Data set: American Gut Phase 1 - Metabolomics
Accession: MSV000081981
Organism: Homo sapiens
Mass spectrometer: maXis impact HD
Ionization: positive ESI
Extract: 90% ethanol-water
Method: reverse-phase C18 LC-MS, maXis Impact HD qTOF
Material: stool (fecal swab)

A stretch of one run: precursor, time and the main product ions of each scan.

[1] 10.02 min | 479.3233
# TOP
479.3236
# MID
98.9829 / 124.9355 / 227.2041 / 311.1328 / 477.2770
# LOW
116.9808 / 142.9392 / 159.0363 / 267.1660 / 315.2527 / 325.1254 / 329.1459 / 409.2050 / 418.9696 / 431.3490 / 432.3377 / 433.2677 / 435.3574 / 436.3665 / 440.3109 / 447.3177 / 463.2173 / 476.1846 / 477.3239

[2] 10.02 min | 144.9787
# TOP
121.9636
# MID
131.9602 / 144.9816
# LOW
123.8876

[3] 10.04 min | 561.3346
# TOP
559.3787 / 561.3271
# HIGH
264.2664
# MID
87.0795 / 265.2700 / 282.2775 / 310.3076 / 515.3108 / 516.3075 / 536.3730 / 546.5220 / 559.5211
# LOW
156.0737 / 166.1314 / 178.1526 / 196.1078 / 252.2716 / 262.8867 / 309.3099 / 341.9846 / 357.3183 / 361.0352 / 367.0380 / 372.9661 / 417.2531 / 457.2803 / 470.2066 / 493.3045 / 516.3452 / 516.5278 / 518.3484 / 518.9790 / 526.4039 / 528.4998 / 559.2617 / 559.7348

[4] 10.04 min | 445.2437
# TOP
445.2391
# HIGH
399.2350
# MID
246.1749 / 247.0512 / 400.2443 / 431.3028 / 443.2942
# LOW
149.0900 / 226.1123 / 342.1800

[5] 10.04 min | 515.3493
# TOP
515.3554
# MID
222.9980 / 263.7344 / 283.2527 / 427.2628 / 453.4766 / 469.3147 / 471.3248 / 479.3230 / 495.3907 / 512.4786 / 513.3795 / 513.8109
# LOW
284.2718 / 286.9431 / 355.2008 / 487.2117 / 495.4376 / 513.3322 / 513.5147

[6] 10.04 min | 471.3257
# TOP
471.3293
# MID
175.1449 / 400.9471 / 431.3964 / 468.5379
# LOW
139.1091 / 184.8889 / 221.0520 / 258.0621 / 299.2589 / 423.3482

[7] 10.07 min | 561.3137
# TOP
559.3808
# HIGH
559.5197
# MID
237.1134 / 264.2711 / 282.2768 / 515.3253 / 546.5275 / 559.6052
# LOW
163.1478 / 225.1087 / 242.0187 / 252.2654 / 265.2748 / 293.9275 / 296.1292 / 310.3198 / 324.9390 / 352.2001 / 353.0814 / 437.2400 / 496.2772 / 507.4050 / 516.2523 / 516.3320 / 517.0066 / 522.5524 / 527.4080 / 528.5236 / 542.5464 / 558.3798 / 558.5007 / 559.2609

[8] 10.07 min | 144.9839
# TOP
121.9644
# HIGH
144.9800
# MID
123.9651 / 131.9586
# LOW
103.9540 / 132.9646

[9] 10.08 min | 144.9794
# TOP
121.9641 / 144.9824
# MID
131.9611
# LOW
98.9500 / 123.9644

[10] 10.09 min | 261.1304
# TOP
261.1284
# MID
90.9754
# LOW
229.1445

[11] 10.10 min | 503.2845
# TOP
503.2816
# MID
367.1520 / 407.8114 / 411.2536 / 457.2788 / 458.2783 / 500.0881 / 501.2856 / 501.3891
# LOW
269.0745 / 399.2303 / 421.2139 / 422.9355 / 500.4333

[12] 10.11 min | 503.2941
# TOP
198.1486 / 457.2672 / 501.3036 / 501.3515
# HIGH
155.1785 / 175.1460 / 213.0533 / 291.2852 / 305.2878 / 365.8304 / 369.2189 / 370.3241 / 411.2691 / 458.2750 / 459.2543 / 499.3554 / 500.3029 / 500.3769 / 500.4816 / 501.4844

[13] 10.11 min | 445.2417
# TOP
445.2421
# MID
165.0916 / 310.9998 / 399.2076 / 399.2537 / 442.4279 / 443.2984
# LOW
153.0390 / 329.1716 / 425.2545

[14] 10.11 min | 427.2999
# TOP
427.2990
# MID
90.9764 / 165.0824 / 191.1125 / 256.2160 / 278.7491 / 306.1725 / 327.3326 / 379.3106 / 425.4598
# LOW
91.9804 / 205.0972 / 425.4876

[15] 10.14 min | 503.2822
# TOP
503.2783
# MID
423.2610 / 437.1754 / 437.1981 / 437.2381 / 457.2789 / 458.2708 / 500.4360 / 501.3363 / 501.3813
# LOW
235.1696 / 289.1480 / 328.2794 / 350.2178 / 373.0930 / 411.2822 / 415.2263 / 418.9884 / 500.3489

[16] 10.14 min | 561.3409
# TOP
559.3803
# MID
124.0866 / 137.0965 / 153.0510 / 310.3107 / 464.9811 / 515.3270 / 516.3310 / 546.5284 / 547.3273 / 559.5123
# LOW
88.0470 / 161.1363 / 226.9522 / 263.1761 / 264.2595 / 337.1728 / 353.2810 / 415.2272 / 431.2758 / 469.3253 / 495.2747 / 501.3319 / 547.5253 / 556.4372 / 558.3680 / 559.1265 / 559.2664 / 559.2866 / 559.4666

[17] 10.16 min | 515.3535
# TOP
515.3563
# MID
512.4936 / 513.5076
# LOW
97.0977 / 123.1195 / 239.1400 / 245.0522 / 284.1156 / 286.2768 / 375.2081 / 444.9955 / 477.8495 / 479.3320 / 512.3913 / 512.9811 / 513.3922

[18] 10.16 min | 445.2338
# TOP
443.3053
# HIGH
271.1775 / 399.1979 / 399.2277
# MID
121.0983 / 156.0716 / 159.1100 / 217.1038 / 353.2323 / 357.1762 / 382.9617 / 400.2405 / 428.3511

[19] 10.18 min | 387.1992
# TOP
387.1984
# HIGH
385.2563
# MID
304.9831 / 341.1978 / 385.3692
# LOW
261.1298 / 322.3186 / 345.1357 / 368.3748 / 371.2221

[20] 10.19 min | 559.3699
# TOP
515.3206
# HIGH
87.0434 / 125.0685 / 215.0887
# MID
123.0972 / 353.2274 / 423.3588 / 481.2721 / 516.3203 / 519.2507 / 556.3726 / 557.3848

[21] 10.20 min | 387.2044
# TOP
387.1986
# HIGH
385.2548
# MID
341.1901
# LOW
296.3302

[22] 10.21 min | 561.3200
# TOP
559.3788 / 561.3281
# MID
139.0746 / 309.3314 / 310.3064 / 515.3094 / 516.3248 / 559.4417 / 559.5248
# LOW
264.2661 / 282.2788 / 284.2953 / 301.7780 / 350.3780 / 399.2348 / 469.3014 / 522.4440 / 553.8236 / 558.3586 / 558.8170 / 559.5748

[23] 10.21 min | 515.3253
# TOP
283.2632 / 469.2859 / 513.3716
# HIGH
217.0406 / 239.0899 / 243.1559 / 274.2817 / 318.9998 / 457.3329 / 467.3697 / 470.3152 / 472.2946 / 473.2650 / 479.3359 / 500.5044 / 512.5372 / 513.2543 / 513.3391

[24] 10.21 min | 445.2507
# TOP
443.2983
# HIGH
129.0633 / 386.9830 / 399.2338 / 404.9356 / 443.0969 / 443.3464
# MID
191.1091 / 341.1973 / 400.2393 / 441.8200

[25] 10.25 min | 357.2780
# TOP
163.1441 / 182.1240 / 311.1715 / 355.2836
# HIGH
83.0847 / 119.0824 / 161.1273 / 195.1289 / 203.1714 / 205.1136 / 212.1518 / 275.1960 / 286.9765 / 289.0131 / 298.2563 / 338.3376 / 355.2436 / 355.3628

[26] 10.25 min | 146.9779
# TOP
123.9629
# MID
120.9715 / 133.9597 / 146.9782

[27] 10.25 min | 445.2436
# TOP
445.2424
# HIGH
399.2372
# MID
341.2021 / 400.1328 / 443.2985
# LOW
90.9694 / 119.0651 / 167.0346 / 175.1424 / 176.1355 / 187.1237 / 400.2354

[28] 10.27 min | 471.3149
# TOP
283.2551 / 469.3229
# HIGH
145.1197 / 424.3332 / 452.3578 / 468.4684 / 468.5404 / 469.5382

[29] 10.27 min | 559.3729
# TOP
87.0407 / 515.3228
# HIGH
153.1314 / 259.0182 / 459.3409 / 505.3390 / 514.3182 / 557.3666
# MID
141.1270 / 198.1229 / 231.1323 / 321.2722 / 395.2681 / 425.4043 / 458.2845 / 479.3266 / 518.9850 / 540.4075 / 556.3799 / 556.4464

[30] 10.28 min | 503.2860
# TOP
503.2802
# MID
175.0177 / 255.1317 / 283.2387 / 294.9878 / 341.1962 / 371.9456 / 399.2345 / 457.2784 / 500.3913 / 501.3191

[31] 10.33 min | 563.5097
# TOP
561.3283
# HIGH
263.2363
# MID
97.0994 / 163.1395 / 245.2325 / 283.2636 / 310.3087 / 548.5389 / 560.3868
# LOW
95.0829 / 111.0800 / 111.1142 / 115.0731 / 121.1019 / 133.1006 / 143.1105 / 153.1215 / 154.0565 / 165.1310 / 167.1422 / 198.1614 / 205.1868 / 210.0868 / 211.1720 / 256.2637 / 266.2777 / 303.2773 / 495.8333 / 527.4827 / 529.6822 / 545.4926 / 547.9244 / 560.3010 / 560.8028 / 560.8625 / 561.2520

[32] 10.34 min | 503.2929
# TOP
501.3433
# HIGH
87.0523 / 168.0735 / 399.2401 / 427.2930 / 437.1927 / 457.2850
# MID
367.2810 / 411.2705 / 437.2479 / 449.3003 / 500.3583

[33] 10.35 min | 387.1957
# TOP
387.1977
# HIGH
385.2553
# MID
341.1937 / 342.1829 / 371.2244 / 385.1205 / 385.1820 / 385.2244 / 385.2912

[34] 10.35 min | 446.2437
# TOP
446.2409
# HIGH
399.2399 / 444.2988 / 444.3363
# MID
228.0990 / 244.0267 / 326.1399 / 341.1952 / 354.6750 / 400.2404 / 401.2413 / 417.2399 / 443.3001 / 443.3520 / 443.4025

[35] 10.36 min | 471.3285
# TOP
471.3256
# MID
394.2062
# LOW
107.0846 / 332.9684 / 387.1602

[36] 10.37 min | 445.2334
# TOP
399.2401 / 443.2940
# HIGH
180.1086 / 341.1769 / 443.3340
# MID
174.1021 / 266.0565 / 295.1918 / 299.1423 / 329.1161 / 337.2171 / 353.2276 / 401.2158 / 430.2329

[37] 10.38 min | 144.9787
# TOP
121.9641
# MID
98.9514 / 131.9581 / 144.9798
# LOW
122.9583

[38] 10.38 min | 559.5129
# TOP
559.5189
# MID
87.0408 / 115.0707 / 149.1371 / 203.1293 / 299.3034 / 364.1721 / 421.2316 / 454.7769 / 455.5429 / 457.2721 / 477.9835 / 487.7228 / 490.2440 / 513.3784 / 515.3164 / 516.3344 / 522.8431 / 538.5149 / 539.5467 / 556.3494 / 556.4436 / 556.5506 / 557.3740 / 557.5774
# LOW
265.2427 / 411.2706 / 469.2702 / 469.5005 / 518.9843 / 533.2904 / 556.4001 / 557.1320

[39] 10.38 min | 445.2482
# TOP
443.2914
# HIGH
399.2260
# MID
212.9648 / 219.1597 / 330.2134 / 354.2398 / 379.0811 / 400.2399 / 442.2012 / 443.4034

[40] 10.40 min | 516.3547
# TOP
393.2141 / 469.3165 / 513.3553
# HIGH
190.0833 / 244.7982 / 332.7452 / 353.1046 / 367.0061 / 405.1725 / 449.2098 / 479.0098
